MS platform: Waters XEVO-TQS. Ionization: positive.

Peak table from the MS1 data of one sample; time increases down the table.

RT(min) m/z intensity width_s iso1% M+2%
2.67 118.184 3.5e6 43 - -
2.67 195.349 3.4e6 41 - -
2.67 195.221 3.4e6 114 - -
2.67 149.755 3.3e6 10 - -
2.67 114.085 3.0e6 22 - -
2.67 237.100 3.0e6 57 - -
2.67 123.307 3.0e6 45 - -
2.67 177.163 2.9e6 12 - -
2.67 170.695 2.9e6 71 - -
2.67 237.228 2.6e6 35 - -
2.67 195.413 2.4e6 18 - -
2.70 222.500 4.2e6 14 - -
2.70 221.924 3.5e6 29 - -
2.70 149.819 3.2e6 27 - -
2.74 237.484 5.6e6 106 - -
2.74 237.036 4.8e6 45 - -
2.74 237.292 4.1e6 27 - -
2.74 177.099 3.1e6 45 - -
2.74 180.941 2.9e6 16 - -
2.74 234.666 2.3e6 16 - -
2.80 292.615 3.9e6 114 - -
2.80 221.860 3.4e6 43 - -
2.80 283.395 2.8e6 20 - -
2.80 176.779 2.2e6 18 - -
2.84 221.988 4.3e6 92 - -
2.87 363.048 1.0e7 6 - -
2.87 234.923 4.0e6 45 - -
2.87 219.042 3.4e6 24 - -
2.87 158.208 2.8e6 18 - -
2.87 282.819 2.6e6 16 - -
2.87 283.011 2.3e6 22 - -
2.91 280.962 3.3e6 77 - -
2.94 371.115 6.0e6 10 - -
2.94 239.213 3.6e6 63 - -
2.94 238.829 3.1e6 35 - -
2.94 371.243 2.6e6 20 - -
2.94 198.871 2.5e6 12 - -
2.94 239.149 2.0e6 8 - -
2.97 283.267 3.5e6 22 - -
2.97 195.285 2.7e6 31 - -
2.97 194.901 2.6e6 14 - -
2.97 113.893 2.5e6 12 - -
2.97 198.999 2.4e6 24 - -
3.01 195.157 4.3e6 98 - -
3.01 239.021 3.0e6 20 - -
3.01 129.007 2.6e6 31 - -
3.01 216.929 2.0e6 18 - -
3.01 219.362 1.9e6 14 - -
3.04 224.357 2.8e6 24 - -
3.04 236.908 2.4e6 16 - -
3.08 224.101 4.6e6 35 - -
3.08 221.668 2.5e6 53 - -
3.08 293.704 2.4e6 18 - -
3.11 182.222 1.8e7 10 - -
3.11 181.966 1.5e7 10 - -
3.11 182.286 1.5e7 10 - -
3.11 182.158 1.4e7 12 - -
3.11 182.414 1.3e7 10 - -
3.11 182.350 1.3e7 10 - -
3.11 181.838 1.2e7 10 - -
3.11 181.902 1.2e7 10 - -
3.11 181.774 1.2e7 10 - -
3.11 182.478 1.0e7 10 - -
3.11 181.710 9.6e6 10 - -
3.11 176.971 3.0e6 39 - -
3.11 222.308 2.9e6 18 - -
3.11 219.170 2.7e6 43 - -
3.11 195.093 2.6e6 16 - -
3.14 182.094 1.6e7 10 - -
3.14 182.030 1.6e7 12 - -
3.14 182.542 1.1e7 10 - -
3.14 182.606 8.4e6 8 - -
3.14 181.646 5.8e6 18 - -
3.14 182.670 4.3e6 12 - -
3.14 161.026 4.2e6 110 - -
3.14 161.154 3.8e6 77 - -
3.14 122.987 3.7e6 20 - -
3.14 194.837 3.5e6 57 - -
3.14 160.898 3.4e6 84 - -
3.14 193.876 3.3e6 55 - -
3.14 194.325 3.1e6 65 - -
3.14 117.800 3.1e6 18 - -
3.14 221.924 2.9e6 43 - -
3.14 221.604 2.9e6 22 - -
3.14 217.121 2.8e6 29 - -
3.14 181.582 2.8e6 22 - -
3.18 148.794 7.4e6 8 - -
3.18 171.464 5.1e6 22 - -
3.18 160.834 4.4e6 16 - -
3.18 148.666 4.0e6 24 - -
3.18 281.218 3.8e6 110 - -
3.18 234.538 3.7e6 24 - -
3.18 182.734 3.7e6 10 - -
3.18 150.331 3.7e6 16 - -
3.18 114.149 3.6e6 55 - -
3.18 149.307 3.5e6 45 - -
3.18 194.197 3.2e6 33 - -
3.18 176.907 3.2e6 35 - -
3.18 114.085 3.0e6 37 - -
3.18 176.843 3.0e6 14 - -
3.18 148.602 3.0e6 31 - -
3.18 88.341 3.0e6 18 - -
3.18 236.780 3.0e6 27 - -
3.18 149.755 2.7e6 12 - -
3.21 147.514 9.8e6 12 - -
3.21 88.085 5.8e6 16 - -
3.21 171.336 4.4e6 98 - -
3.21 278.337 4.0e6 16 - -
3.21 74.443 3.9e6 10 - -
3.21 177.227 3.7e6 20 - -
3.21 100.445 3.6e6 16 - -
3.21 194.901 3.5e6 33 - -
3.21 217.313 3.1e6 12 - -
3.21 221.860 3.0e6 31 - -
3.21 87.764 3.0e6 29 - -
3.21 150.011 3.0e6 18 - -
3.21 121.770 2.9e6 16 - -
3.21 144.120 2.9e6 14 - -
3.21 149.435 2.9e6 10 - -
3.21 194.517 2.8e6 22 - -
3.21 55.935 2.7e6 16 - -
3.21 158.080 2.6e6 16 - -
3.21 122.346 2.3e6 10 - -
3.21 311.248 2.1e6 43 - -
3.25 73.931 6.9e6 18 - -
3.25 100.380 6.2e6 16 - -
3.25 114.021 4.4e6 24 - -
3.25 171.528 4.2e6 12 - -
3.25 280.834 4.0e6 92 - -
3.25 150.203 3.8e6 18 - -
3.25 150.139 3.5e6 39 - -
3.25 177.483 3.3e6 24 - -
3.25 148.538 3.3e6 20 - -
3.25 177.547 3.2e6 37 - -
3.25 99.548 2.7e6 24 - -
3.25 281.346 2.5e6 31 - -
3.25 253.044 2.5e6 29 - -
3.25 177.419 2.4e6 10 - -
3.25 179.148 2.3e6 27 - -
3.25 222.500 2.1e6 18 - -
3.28 199.319 3.8e6 80 - -
3.28 114.277 3.7e6 16 - -
3.28 352.867 3.4e6 16 - -
3.28 177.291 3.3e6 22 - -
3.28 114.213 3.2e6 12 - -
3.28 111.075 3.0e6 16 - -
3.28 326.807 2.9e6 10 - -
3.28 117.736 2.5e6 31 - -
3.28 149.691 2.2e6 10 - -
3.31 149.947 4.0e6 20 - -
3.31 129.199 2.8e6 22 - -
3.31 220.963 2.5e6 14 - -
3.31 129.903 2.2e6 10 - -
3.35 149.819 2.6e6 16 - -
3.35 238.765 2.3e6 14 - -
3.35 292.551 2.2e6 39 - -
3.38 352.995 6.9e6 8 - -
3.38 352.931 6.5e6 16 - -
3.38 353.443 5.9e6 16 - -
3.38 353.315 5.6e6 14 - -
3.38 353.123 5.4e6 14 - -
3.38 352.803 4.3e6 16 - -
3.38 222.052 4.3e6 53 - -
3.38 353.059 4.2e6 16 - -
3.38 353.379 3.9e6 16 - -
3.38 353.571 2.7e6 14 - -
3.38 194.069 2.5e6 14 - -
3.42 294.536 3.1e6 22 - -
3.42 195.029 2.9e6 39 - -
3.42 220.707 2.2e6 14 - -
3.42 129.071 2.0e6 22 - -
3.42 253.300 1.9e6 10 - -
3.45 293.768 2.0e6 16 - -
3.48 217.185 4.0e6 51 - -
3.48 223.909 2.5e6 16 - -
3.48 198.935 2.3e6 20 - -
3.48 221.091 2.3e6 14 - -
3.52 239.085 3.0e6 18 - -
3.52 283.203 2.9e6 24 - -
3.52 235.179 2.4e6 16 - -
3.52 239.021 2.2e6 24 - -
3.52 219.298 2.0e6 12 - -
3.55 281.154 3.6e6 84 - -
3.55 224.229 2.7e6 61 - -
3.55 278.273 2.6e6 12 - -
3.55 193.748 2.5e6 31 - -
3.55 113.957 2.3e6 31 - -
3.55 224.421 1.9e6 24 - -
3.59 280.898 5.0e6 33 - -
3.59 195.093 3.6e6 18 - -
3.59 226.726 3.4e6 37 - -
3.59 121.770 3.1e6 18 - -
3.59 234.987 2.6e6 29 - -
3.59 122.346 2.3e6 24 - -
3.62 195.349 3.1e6 39 - -
3.62 198.871 3.0e6 39 - -
3.62 177.035 2.9e6 20 - -
3.62 123.435 2.4e6 8 - -
3.62 170.631 2.4e6 10 - -
3.62 122.603 2.2e6 12 - -
